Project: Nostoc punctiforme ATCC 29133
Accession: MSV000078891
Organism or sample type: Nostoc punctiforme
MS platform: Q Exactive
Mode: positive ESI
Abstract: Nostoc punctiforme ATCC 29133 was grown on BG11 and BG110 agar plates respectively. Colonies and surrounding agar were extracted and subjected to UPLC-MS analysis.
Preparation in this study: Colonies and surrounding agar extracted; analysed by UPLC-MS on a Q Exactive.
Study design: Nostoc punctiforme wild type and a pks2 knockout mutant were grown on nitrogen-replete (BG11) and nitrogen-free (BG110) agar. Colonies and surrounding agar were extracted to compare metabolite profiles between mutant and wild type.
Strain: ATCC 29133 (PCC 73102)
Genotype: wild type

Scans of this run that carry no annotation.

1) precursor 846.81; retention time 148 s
[90.9773,100];
[158.9645,17];
[204.9573,35];
[205.9580,5];
[206.9545,5];
[220.9343,58];
[226.9520,23];
[272.9447,29];
[282.9065,6];
[288.9222,47];
[290.9417,5];
[318.9379,23];
[319.9379,7];
[320.9384,6];
[334.9135,29];
[346.9088,5];
[350.8922,30];
[402.9017,5]

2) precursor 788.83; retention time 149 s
[158.9643,7];
[204.9571,17];
[220.9345,22];
[226.9516,10];
[272.9444,22];
[288.9216,100];
[289.9249,5];
[290.9430,8];
[318.9372,25];
[319.9398,8];
[320.9358,9];
[334.9146,27];
[335.9170,4];
[350.8918,5];
[352.9258,4];
[402.9022,35];
[403.9048,7];
[470.8902,4]

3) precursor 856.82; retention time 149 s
[158.9644,7];
[204.9572,12];
[220.9344,14];
[226.9518,13];
[272.9443,30];
[288.9216,100];
[289.9235,4];
[318.9371,10];
[319.9388,4];
[320.9355,4];
[334.9147,19];
[350.8947,4];
[356.9085,5];
[386.9229,4];
[402.9025,34];
[403.9038,5];
[424.8962,4];
[470.8896,9]

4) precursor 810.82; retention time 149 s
[158.9643,9];
[204.9571,7];
[220.9345,12];
[226.9516,22];
[242.9253,5];
[272.9443,30];
[273.9458,6];
[274.9426,4];
[288.9214,100];
[289.9231,5];
[318.9375,5];
[334.9144,8];
[340.9313,5];
[356.9087,9];
[402.9021,18];
[403.9046,4];
[424.8962,9];
[470.8896,7]

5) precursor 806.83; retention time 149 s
[90.9773,92];
[106.9512,8];
[158.9642,26];
[204.9574,19];
[220.9344,37];
[226.9516,45];
[272.9445,48];
[273.9458,8];
[288.9218,100];
[290.9436,12];
[304.8966,10];
[306.9210,15];
[318.9364,14];
[334.9142,27];
[350.8910,13];
[402.9016,12];
[418.8805,10];
[420.8994,27]

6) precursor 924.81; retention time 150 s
[158.9641,8];
[204.9573,7];
[220.9341,10];
[226.9514,18];
[272.9444,25];
[273.9461,4];
[288.9215,100];
[289.9233,5];
[304.8952,4];
[318.9376,6];
[334.9138,10];
[340.9312,4];
[356.9095,7];
[402.9023,31];
[403.9034,6];
[408.9201,5];
[424.8970,8];
[470.8896,16]

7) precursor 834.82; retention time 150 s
[158.9642,17];
[204.9574,15];
[220.9345,22];
[226.9516,53];
[242.9257,14];
[272.9445,38];
[273.9461,8];
[288.9216,100];
[289.9232,10];
[290.9144,7];
[318.9377,16];
[334.9150,40];
[358.9343,8];
[402.9024,35];
[408.9204,9];
[418.8794,9];
[424.8964,13];
[470.8893,9]

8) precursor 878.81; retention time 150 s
[158.9641,7];
[204.9573,3];
[220.9340,7];
[226.9516,22];
[242.9257,8];
[272.9445,17];
[273.9459,3];
[288.9214,100];
[289.9233,5];
[334.9136,5];
[340.9320,4];
[356.9088,14];
[402.9023,17];
[403.9040,3];
[408.9193,5];
[424.8961,20];
[470.8900,14];
[538.8781,3]

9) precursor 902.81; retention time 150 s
[158.9642,17];
[204.9570,10];
[220.9345,17];
[226.9516,52];
[242.9257,17];
[272.9444,33];
[273.9455,7];
[288.9216,100];
[289.9231,9];
[318.9371,8];
[334.9148,29];
[362.9271,7];
[402.9024,42];
[408.9192,10];
[424.8962,17];
[425.9000,6];
[426.8949,7];
[470.8901,12]

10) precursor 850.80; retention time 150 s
[158.9641,38];
[204.9572,12];
[220.9347,12];
[226.9515,100];
[242.9254,11];
[272.9443,58];
[288.9215,65];
[304.8958,12];
[334.9144,18];
[340.9319,17];
[350.8921,31];
[362.9261,19];
[402.9021,15];
[408.9191,33];
[418.8793,25];
[424.8971,10];
[430.9132,17];
[464.8733,13]

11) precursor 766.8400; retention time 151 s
[106.9509,11];
[158.9641,38];
[174.9380,12];
[220.9344,20];
[226.9515,100];
[242.9255,42];
[272.9444,37];
[288.9213,100];
[289.9227,19];
[290.9156,23];
[334.9148,31];
[356.9075,11];
[358.9289,10];
[362.9261,15];
[402.9026,18];
[408.9196,16];
[424.8960,22];
[430.9135,13]

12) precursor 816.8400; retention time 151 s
[90.9772,18];
[158.9642,18];
[204.9572,3];
[226.9516,100];
[227.9552,3];
[272.9444,40];
[273.9459,7];
[288.9212,2];
[294.9384,2];
[340.9319,13];
[341.9337,3];
[362.9264,5];
[408.9193,12];
[409.9211,2]

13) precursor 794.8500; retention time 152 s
[90.9773,37];
[158.9642,30];
[204.9572,11];
[226.9516,89];
[227.9549,3];
[272.9445,100];
[273.9458,15];
[288.9211,3];
[318.9378,4];
[340.9318,15];
[341.9319,2];
[362.9261,4];
[386.9242,4];
[408.9199,6];
[430.9151,2]

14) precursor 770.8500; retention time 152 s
[90.9772,10];
[158.9642,11];
[226.9516,100];
[227.9549,3];
[272.9443,4];
[294.9390,5];
[362.9262,17];
[430.9139,3]

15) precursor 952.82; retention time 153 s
[158.9641,12];
[226.9516,100];
[227.9550,3];
[272.9444,30];
[273.9456,4];
[288.9214,3];
[294.9389,7];
[340.9318,20];
[341.9330,3];
[362.9264,38];
[408.9195,73];
[409.9213,13];
[430.9142,22];
[476.9069,16];
[477.9088,3];
[498.9010,3];
[544.8953,10];
[612.8822,5]

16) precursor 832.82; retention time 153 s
[158.9642,5];
[174.9381,4];
[220.9342,6];
[226.9516,27];
[242.9255,31];
[272.9445,8];
[288.9210,100];
[289.9223,6];
[304.8953,3];
[340.9319,4];
[356.9082,24];
[362.9262,5];
[378.9007,4];
[408.9195,8];
[424.8962,50];
[425.8991,5];
[492.8831,6];
[560.8717,2]

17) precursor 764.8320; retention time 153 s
[90.9771,10];
[106.9510,10];
[158.9642,8];
[174.9381,7];
[220.9335,6];
[226.9516,23];
[242.9255,25];
[272.9445,7];
[288.9212,100];
[289.9231,6];
[304.8956,2];
[356.9084,12];
[424.8964,9]

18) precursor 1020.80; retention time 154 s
[158.9641,15];
[226.9515,100];
[272.9443,26];
[273.9457,4];
[288.9206,3];
[294.9390,8];
[340.9317,19];
[362.9262,47];
[408.9193,83];
[409.9209,15];
[430.9138,34];
[476.9068,23];
[477.9085,4];
[498.9021,4];
[544.8948,17];
[545.8967,4];
[612.8824,9];
[680.8694,5]

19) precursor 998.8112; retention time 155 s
[90.9772,24];
[158.9642,24];
[204.9568,4];
[226.9516,100];
[227.9550,3];
[242.9249,3];
[272.9445,66];
[273.9456,9];
[288.9212,3];
[294.9396,3];
[340.9319,25];
[341.9337,3];
[362.9263,10];
[386.9248,3];
[408.9194,33];
[409.9219,5];
[430.9133,6];
[454.9121,4]

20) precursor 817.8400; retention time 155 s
[90.9771,15];
[158.9642,16];
[204.9569,3];
[226.9515,100];
[227.9549,4];
[272.9443,33];
[273.9456,7];
[274.9423,6];
[294.9385,2];
[340.9318,10];
[341.9335,3];
[342.9308,2];
[362.9265,6];
[408.9192,10];
[409.9214,3];
[410.9175,2]

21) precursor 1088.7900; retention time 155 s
[90.9772,22];
[106.9511,3];
[158.9642,21];
[226.9517,100];
[227.9547,3];
[242.9255,4];
[272.9445,25];
[273.9457,3];
[288.9212,5];
[294.9395,6];
[340.9320,14];
[362.9265,32];
[408.9196,47];
[409.9217,8];
[430.9140,18];
[476.9076,10];
[544.8958,5];
[612.8851,2]

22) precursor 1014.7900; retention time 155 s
[90.9772,16];
[106.9510,6];
[158.9642,12];
[174.9383,4];
[220.9338,5];
[226.9516,32];
[242.9257,17];
[272.9443,14];
[288.9213,100];
[289.9229,5];
[340.9319,4];
[356.9086,15];
[362.9278,3];
[402.9021,12];
[408.9193,6];
[424.8962,26];
[470.8897,10];
[538.8788,3]

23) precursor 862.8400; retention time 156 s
[90.9773,32];
[106.9511,3];
[158.9643,28];
[204.9573,7];
[226.9517,100];
[227.9548,3];
[272.9446,90];
[273.9460,12];
[274.9426,2];
[288.9214,5];
[318.9377,3];
[340.9321,19];
[341.9332,3];
[362.9261,4];
[386.9249,4];
[408.9185,11];
[476.8492,3]

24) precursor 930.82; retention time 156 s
[90.9772,29];
[106.9512,4];
[158.9643,25];
[204.9569,5];
[226.9517,100];
[227.9548,3];
[242.9255,3];
[272.9445,76];
[273.9462,11];
[288.9210,6];
[340.9320,22];
[341.9335,3];
[362.9256,4];
[386.9248,3];
[408.8587,4];
[408.9191,18];
[409.9203,3];
[476.8466,10]

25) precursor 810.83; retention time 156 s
[90.9773,26];
[106.9510,6];
[158.9642,13];
[174.9381,3];
[204.9570,3];
[220.9344,11];
[226.9517,17];
[242.9257,6];
[272.9442,10];
[288.9216,100];
[289.9241,5];
[334.9148,5];
[356.9092,5];
[402.9023,10];
[424.8350,4];
[424.8963,3];
[492.8220,2];
[538.8134,2]

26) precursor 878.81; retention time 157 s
[90.9773,48];
[106.9511,8];
[158.9642,26];
[174.9383,4];
[204.9574,4];
[220.9340,9];
[226.9517,31];
[242.9254,7];
[272.9442,13];
[273.9464,3];
[288.9216,100];
[289.9255,4];
[356.9093,7];
[402.9026,11];
[424.8351,7];
[424.8966,6];
[492.8231,6];
[538.8130,5]

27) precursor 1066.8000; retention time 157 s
[90.9773,89];
[106.9510,20];
[122.9249,7];
[158.9642,72];
[174.9379,7];
[204.9567,8];
[226.9516,100];
[242.9259,10];
[272.9443,37];
[288.9211,8];
[340.9322,11];
[362.8654,14];
[408.9201,25];
[430.8541,8];
[476.8460,45];
[522.8354,8];
[544.8334,22];
[590.8275,12]

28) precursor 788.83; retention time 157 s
[158.9642,19];
[220.9345,3];
[226.9517,18];
[242.9261,3];
[272.9442,4];
[288.9216,15];
[334.9147,3];
[380.8357,4];
[402.9029,5];
[448.7804,22];
[516.7704,100];
[517.7690,3];
[538.8142,5];
[584.7639,92];
[585.7623,5];
[652.6765,5];
[652.7515,7];
[760.6924,3]

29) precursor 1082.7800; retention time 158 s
[90.9773,100];
[106.9512,24];
[122.9246,20];
[158.9644,49];
[226.9516,39];
[242.9248,4];
[492.8227,4];
[606.6871,13];
[628.7325,4];
[658.6999,5];
[674.6727,38];
[675.6901,4];
[709.6960,4];
[726.6245,4];
[742.6624,22];
[743.6681,3];
[810.6512,5];
[993.9249,4]

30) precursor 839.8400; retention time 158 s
[90.9773,100];
[92.0406,3];
[106.9510,15];
[122.9248,9];
[158.9643,33];
[226.9516,27];
[242.9251,2];
[362.8651,15];
[430.8526,18];
[498.7762,11];
[498.8430,5];
[500.7732,5];
[566.7668,13];
[567.7679,2];
[568.7169,42];
[634.6818,2];
[636.7062,21];
[722.6458,4]

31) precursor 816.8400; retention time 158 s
[90.9773,100];
[92.0411,3];
[106.9511,18];
[122.9249,7];
[158.9642,25];
[164.9209,5];
[174.9380,2];
[180.8940,2];
[226.9517,24];
[362.8650,9];
[408.8584,6];
[476.8441,12];
[498.7755,2];
[544.7703,5];
[612.7555,4]

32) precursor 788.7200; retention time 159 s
[90.9773,43];
[106.9510,8];
[122.9248,3];
[158.9642,10];
[164.9205,3];
[226.9522,7];
[448.7829,40];
[516.7712,100];
[517.7728,3];
[584.6957,41];
[584.7633,21];
[585.6866,6];
[652.6827,3]

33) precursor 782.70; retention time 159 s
[90.9774,50];
[106.9511,9];
[122.9251,4];
[158.9644,14];
[164.9209,3];
[226.9517,10];
[306.8510,10];
[374.8394,55];
[442.7658,7];
[442.8264,78];
[443.8289,3];
[494.7783,6];
[510.7523,100];
[510.8167,29];
[511.7527,9];
[578.7371,22];
[579.7376,3];
[646.6559,6]

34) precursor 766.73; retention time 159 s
[90.9773,56];
[106.9512,10];
[122.9248,10];
[158.9642,14];
[164.9212,2];
[226.9516,9];
[426.7871,10];
[494.7758,100];
[495.7767,15];
[534.7811,5];
[562.7640,54];
[563.7646,10];
[630.6867,15];
[631.6898,3]

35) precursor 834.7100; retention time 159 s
[90.9774,69];
[106.9510,17];
[122.9248,13];
[158.9641,21];
[226.9522,12];
[494.7756,69];
[495.7757,10];
[534.7782,4];
[562.7641,100];
[563.7671,15];
[602.7681,3];
[630.6884,16];
[630.7640,6];
[698.6757,2]

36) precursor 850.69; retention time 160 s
[90.9773,73];
[106.9510,16];
[122.9251,9];
[158.9643,29];
[226.9516,21];
[306.8500,10];
[374.8392,48];
[442.8267,100];
[464.8159,7];
[510.7512,73];
[510.8159,77];
[511.7505,6];
[511.8189,5];
[532.7391,6];
[532.8118,8];
[578.7339,48];
[579.7334,6];
[600.7214,7]

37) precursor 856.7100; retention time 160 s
[90.9774,82];
[106.9510,17];
[122.9250,11];
[158.9643,29];
[174.9383,4];
[226.9518,20];
[448.7811,25];
[516.7707,100];
[538.7618,25];
[584.7657,73];
[585.7568,4];
[606.6691,3];
[606.7631,20];
[652.6633,3];
[652.7501,5]

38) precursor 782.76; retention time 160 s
[90.9773,41];
[106.9510,6];
[122.9252,4];
[158.9642,20];
[226.9517,14];
[306.8516,15];
[374.8390,75];
[396.8300,13];
[442.8264,100];
[443.8262,4];
[464.8180,23];
[510.7507,28];
[510.8152,41];
[532.7421,7];
[532.8069,13];
[550.7508,3];
[578.7258,5];
[600.7222,3]

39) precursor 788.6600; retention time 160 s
[90.9773,85];
[106.9511,22];
[122.9251,9];
[158.9642,39];
[174.9381,6];
[226.9517,29];
[242.9256,11];
[380.8368,8];
[390.8106,6];
[448.7812,42];
[470.7761,5];
[488.7859,14];
[516.7704,100];
[538.7629,78];
[560.7502,10];
[584.7639,32];
[606.7654,13];
[628.6796,5]

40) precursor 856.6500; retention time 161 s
[80.9486,8];
[90.9773,100];
[96.9225,12];
[106.9511,31];
[122.9249,14];
[158.9643,60];
[174.9379,10];
[226.9517,61];
[242.9264,19];
[390.8111,8];
[448.7758,16];
[458.8002,10];
[516.7670,48];
[538.7612,49];
[560.7515,11];
[584.7565,34];
[606.7529,35];
[628.7542,10]

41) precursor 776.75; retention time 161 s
[90.9774,29];
[96.9224,5];
[106.9511,7];
[158.9643,19];
[226.9517,17];
[232.8967,9];
[232.9081,11];
[242.9255,12];
[300.8954,100];
[322.8868,22];
[368.8825,93];
[390.8742,11];
[436.8070,8];
[436.8690,52];
[458.7989,5];
[458.8619,14];
[504.7928,6];
[504.8581,8]

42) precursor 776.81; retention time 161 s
[90.9773,35];
[96.9224,7];
[106.9512,9];
[158.9643,22];
[174.9382,5];
[216.9227,7];
[226.9516,23];
[232.8968,16];
[242.9255,19];
[300.8953,100];
[322.8869,27];
[368.8823,95];
[390.8749,14];
[436.8063,6];
[436.8691,51];
[458.8620,17];
[504.7914,5];
[504.8580,9]

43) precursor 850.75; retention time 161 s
[80.9485,22];
[90.9773,100];
[96.9224,25];
[106.9512,30];
[112.8961,20];
[122.9249,18];
[158.9643,74];
[226.9518,64];
[242.9255,20];
[316.8694,38];
[374.8329,46];
[384.8560,21];
[396.8320,16];
[442.8238,89];
[464.8163,49];
[510.8120,71];
[532.8055,48];
[600.7967,18]

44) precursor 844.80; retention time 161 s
[80.9487,13];
[90.9773,67];
[96.9225,26];
[106.9511,22];
[158.9642,51];
[174.9382,13];
[216.9228,17];
[226.9517,60];
[232.8954,51];
[242.9257,49];
[300.8955,84];
[322.8865,19];
[368.8820,100];
[390.8747,14];
[436.8694,84];
[458.8609,22];
[504.8583,25];
[526.8506,13]

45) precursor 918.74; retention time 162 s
[80.9486,26];
[90.9773,100];
[96.9225,38];
[106.9511,34];
[112.8962,33];
[122.9252,20];
[158.9642,70];
[216.9228,31];
[226.9517,79];
[232.8962,26];
[242.9261,27];
[316.8691,26];
[374.8289,23];
[442.8194,41];
[452.8428,17];
[464.8133,18];
[510.8077,42];
[532.8035,30]

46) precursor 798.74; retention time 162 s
[80.9485,23];
[90.9773,78];
[96.9225,31];
[98.9196,12];
[106.9511,19];
[112.8963,18];
[158.9643,50];
[206.8932,10];
[216.9229,100];
[218.9199,14];
[226.9516,71];
[242.9253,13];
[264.8526,10];
[322.8864,10];
[332.8415,11];
[342.8690,16];
[390.8039,12];
[400.8284,21]

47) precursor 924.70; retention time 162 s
[80.9485,37];
[90.9773,97];
[96.9224,53];
[98.9196,19];
[106.9511,35];
[112.8962,36];
[114.8936,19];
[122.9249,19];
[158.9643,75];
[216.9229,85];
[218.9195,18];
[226.9517,100];
[232.8968,26];
[242.9258,25];
[342.8694,18];
[390.8000,24];
[400.8285,30];
[410.8551,15]

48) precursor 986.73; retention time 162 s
[80.9486,39];
[82.9455,16];
[90.9773,100];
[96.9224,70];
[98.9197,22];
[106.9511,38];
[112.8962,57];
[114.8936,21];
[122.9247,24];
[158.9642,74];
[174.9378,19];
[216.9228,76];
[218.9198,31];
[226.9517,89];
[232.8964,33];
[242.9254,29];
[392.7957,19];
[402.8251,28]

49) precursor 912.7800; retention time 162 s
[80.9485,46];
[90.9773,100];
[96.9223,82];
[98.9194,31];
[106.9512,33];
[112.8961,60];
[114.8935,30];
[122.9247,20];
[158.9642,70];
[174.9383,20];
[216.9230,65];
[218.9207,22];
[226.9515,89];
[232.8968,58];
[234.8940,17];
[242.9254,40];
[368.8736,21];
[436.8645,15]

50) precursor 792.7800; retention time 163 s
[80.9485,42];
[90.9773,67];
[96.9224,66];
[98.9196,22];
[106.9511,24];
[112.8962,54];
[114.8935,23];
[158.9642,45];
[208.8911,19];
[216.9228,100];
[218.9199,55];
[226.9515,61];
[232.8970,25];
[266.8499,30];
[334.8367,17];
[392.7966,20];
[394.7924,23];
[402.8240,20]

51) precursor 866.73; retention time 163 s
[80.9486,26];
[90.9773,41];
[96.9224,51];
[98.9196,21];
[106.9510,12];
[112.8962,35];
[114.8935,21];
[158.9643,24];
[216.9228,100];
[218.9201,12];
[226.9516,48];
[232.8968,31];
[234.8939,18];
[332.8402,16];
[342.8687,24];
[390.7984,13];
[400.8277,34];
[410.8558,19]

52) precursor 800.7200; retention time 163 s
[80.9485,22];
[90.9773,31];
[96.9224,41];
[98.9195,17];
[112.8961,36];
[114.8935,13];
[158.9642,21];
[208.8913,12];
[216.9229,100];
[218.9200,32];
[226.9516,51];
[232.8966,16];
[266.8497,18];
[334.8372,15];
[342.8686,12];
[344.8656,12];
[392.7964,16];
[402.8245,25]

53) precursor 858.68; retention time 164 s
[80.9485,29];
[90.9773,33];
[96.9224,50];
[98.9196,24];
[106.9510,13];
[112.8962,46];
[114.8934,21];
[158.9643,20];
[216.9228,100];
[218.9200,28];
[226.9517,38];
[232.8968,23];
[266.8493,17];
[334.8380,12];
[342.8694,12];
[392.7959,33];
[400.8280,17];
[402.8242,27]

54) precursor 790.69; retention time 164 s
[80.9485,28];
[90.9773,34];
[96.9224,47];
[98.9195,20];
[112.8962,43];
[114.8936,18];
[158.9642,17];
[206.8936,17];
[216.9228,100];
[218.9198,26];
[226.9516,37];
[232.8967,16];
[264.8527,20];
[266.8497,24];
[342.8686,12];
[392.7954,30];
[400.8275,13];
[402.8242,17]

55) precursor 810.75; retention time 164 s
[80.9485,48];
[82.9456,14];
[90.9773,51];
[96.9224,88];
[98.9195,33];
[106.9510,15];
[112.8962,100];
[114.8935,43];
[122.9248,14];
[158.9641,30];
[206.8933,15];
[216.9228,85];
[218.9198,37];
[226.9516,54];
[232.8969,37];
[234.8938,24];
[344.8654,12];
[402.8245,12]

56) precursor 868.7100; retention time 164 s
[80.9485,41];
[82.9455,11];
[90.9773,35];
[96.9224,79];
[98.9196,33];
[106.9513,15];
[112.8962,100];
[114.8936,38];
[122.9249,9];
[158.9643,19];
[206.8939,10];
[216.9227,62];
[218.9199,16];
[226.9519,32];
[232.8966,31];
[234.8938,17];
[256.8208,8];
[402.8260,11]

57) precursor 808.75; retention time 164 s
[80.9485,52];
[82.9455,19];
[90.9773,37];
[96.9224,100];
[98.9196,41];
[112.8962,97];
[114.8935,46];
[158.9644,14];
[206.8941,17];
[216.9230,51];
[226.9525,21];
[232.8967,29];
[234.8938,18];
[254.8242,19];
[256.8212,23];
[272.7951,10];
[365.1046,10];
[372.7368,15]

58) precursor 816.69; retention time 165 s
[80.9486,40];
[82.9456,13];
[90.9774,14];
[96.9224,100];
[98.9196,36];
[112.8962,77];
[114.8937,35];
[206.8942,16];
[216.9228,20];
[222.8665,11];
[232.8977,10];
[254.8246,18];
[264.8526,11];
[270.7978,11];
[272.7953,18];
[365.1057,14];
[380.7686,11];
[388.7127,10]

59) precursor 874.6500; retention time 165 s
[80.9486,40];
[82.9455,16];
[90.9774,9];
[96.9224,100];
[98.9195,39];
[112.8962,89];
[114.8934,40];
[206.8935,9];
[232.8974,9];
[254.8246,11];
[256.8214,8];
[258.8185,10];
[270.7975,13];
[272.7954,19];
[365.1045,24];
[446.6704,11];
[448.6681,10];
[456.7106,10]

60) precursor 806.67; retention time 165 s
[80.9485,22];
[82.9456,7];
[96.9224,89];
[98.9195,35];
[112.8963,100];
[114.8935,40];
[256.8211,11];
[270.7977,10];
[272.7950,21];
[274.7932,8];
[280.8376,9];
[338.7965,12];
[340.7947,11];
[365.1058,48];
[388.7128,9];
[396.7554,10];
[454.7150,9];
[456.7121,9]

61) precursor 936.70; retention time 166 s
[80.9487,22];
[96.9224,55];
[98.9194,31];
[112.8961,96];
[114.8934,54];
[255.9838,6];
[276.7942,7];
[288.7693,6];
[290.7659,8];
[354.7741,7];
[365.1053,100];
[366.1090,23];
[390.7138,6];
[439.1451,12];
[470.6909,10];
[472.6882,6];
[492.6751,7];
[527.1573,30]

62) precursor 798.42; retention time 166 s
[80.9486,12];
[96.9224,100];
[98.9197,32];
[112.8963,19];
[114.8934,11];
[212.8395,8];
[214.8368,12];
[256.8210,12];
[270.7977,17];
[272.7949,33];
[274.7917,18];
[330.7535,11];
[365.1061,17];
[372.7388,8];
[388.7122,21];
[390.7086,17];
[446.6716,14];
[448.6672,14]

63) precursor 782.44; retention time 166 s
[80.9486,71];
[82.9458,25];
[96.9224,28];
[112.8960,19];
[196.8653,34];
[198.8625,34];
[254.8238,65];
[256.8211,100];
[258.8176,40];
[312.7834,18];
[314.7799,44];
[316.7779,23];
[365.1053,38];
[372.7385,48];
[374.7346,39];
[430.6972,42];
[432.6950,46];
[490.6548,18]

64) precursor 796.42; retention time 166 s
[80.9486,10];
[96.9224,100];
[98.9195,29];
[112.8961,18];
[212.8391,11];
[222.8793,14];
[254.8238,10];
[256.8214,9];
[270.7976,26];
[272.7950,28];
[274.7915,13];
[330.7543,9];
[338.7964,21];
[365.1053,31];
[388.7118,18];
[390.7086,13];
[446.6706,16];
[448.6674,10]

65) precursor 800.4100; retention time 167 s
[80.9486,13];
[96.9224,100];
[98.9195,46];
[112.8962,20];
[222.8793,22];
[225.0348,24];
[256.8210,13];
[270.7991,14];
[272.7952,30];
[274.7921,22];
[282.8345,14];
[332.7495,11];
[340.7936,19];
[365.1055,49];
[388.7125,13];
[390.7104,16];
[448.6705,16];
[450.6634,12]

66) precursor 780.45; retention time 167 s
[80.9486,66];
[82.9458,20];
[96.9223,53];
[112.8964,25];
[196.8652,45];
[198.8622,28];
[254.8239,82];
[256.8205,100];
[258.8182,38];
[312.7829,27];
[314.7795,48];
[365.1060,94];
[370.7416,29];
[372.7396,57];
[374.7354,25];
[430.6982,62];
[432.6919,37];
[488.6571,21]

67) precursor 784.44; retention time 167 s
[80.9486,40];
[82.9457,18];
[96.9224,27];
[112.8962,18];
[196.8655,17];
[198.8627,23];
[254.8239,28];
[256.8214,65];
[258.8179,40];
[314.7810,18];
[316.7770,19];
[365.1058,100];
[372.7402,26];
[374.7353,33];
[376.7330,18];
[430.6980,21];
[432.6939,34];
[434.6921,22]

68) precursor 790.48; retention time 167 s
[80.9487,9];
[96.9224,100];
[98.9196,36];
[112.8960,11];
[114.8938,4];
[207.0247,3];
[212.8404,3];
[214.8366,9];
[225.0343,7];
[256.8210,9];
[258.8177,3];
[270.7979,8];
[272.7954,17];
[274.7935,7];
[330.7538,3];
[365.1060,42];
[366.1095,3];
[439.1437,16]

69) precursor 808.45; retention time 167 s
[80.9485,15];
[92.0405,9];
[96.9224,26];
[112.8960,47];
[114.8936,27];
[207.0247,28];
[225.0340,36];
[241.0083,7];
[288.7672,6];
[322.9422,7];
[324.9348,5];
[338.7967,6];
[340.9529,8];
[365.1064,100];
[366.1085,15];
[382.9443,5];
[439.1415,5];
[689.2098,17]

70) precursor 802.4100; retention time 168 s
[80.9487,5];
[96.9224,22];
[98.9197,15];
[112.8963,21];
[207.0242,45];
[225.0346,100];
[226.0383,5];
[241.0088,16];
[244.8702,5];
[272.7950,6];
[298.9662,6];
[322.9431,14];
[324.9382,21];
[340.9520,15];
[342.9493,30];
[344.9481,5];
[365.1057,62];
[366.1097,6]

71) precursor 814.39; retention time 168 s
[96.9225,24];
[98.9198,8];
[112.8961,44];
[114.8935,8];
[203.0528,5];
[207.0237,17];
[222.9981,6];
[225.0353,27];
[230.8108,5];
[238.8517,7];
[241.0081,50];
[277.0889,5];
[338.9155,8];
[356.7676,5];
[356.9259,13];
[365.1049,100];
[366.1070,9];
[439.1438,15]

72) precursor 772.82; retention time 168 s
[80.9486,51];
[82.9456,14];
[96.9225,14];
[112.8961,18];
[114.8937,4];
[196.8648,30];
[198.8624,20];
[207.0235,24];
[222.9983,11];
[225.0341,20];
[241.0094,15];
[254.8239,29];
[256.8212,29];
[312.7824,11];
[314.7814,20];
[365.1062,100];
[366.1095,15];
[372.7374,6]

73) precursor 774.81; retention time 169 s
[80.9485,46];
[82.9456,19];
[96.9225,14];
[112.8964,15];
[196.8662,16];
[198.8627,32];
[207.0243,46];
[225.0347,61];
[241.0089,18];
[254.8245,15];
[256.8210,36];
[304.9746,17];
[314.7800,16];
[362.9348,21];
[365.1057,100];
[366.1091,18];
[409.0700,20];
[427.0804,20]

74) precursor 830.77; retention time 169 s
[80.9487,8];
[96.9226,17];
[112.8965,21];
[196.8655,9];
[207.0240,48];
[222.9980,9];
[225.0351,70];
[241.0084,27];
[254.8235,30];
[256.8201,34];
[265.0263,16];
[306.9723,15];
[365.1053,100];
[366.1093,14];
[388.9494,9];
[409.0700,21];
[427.0817,23];
[449.0608,23]
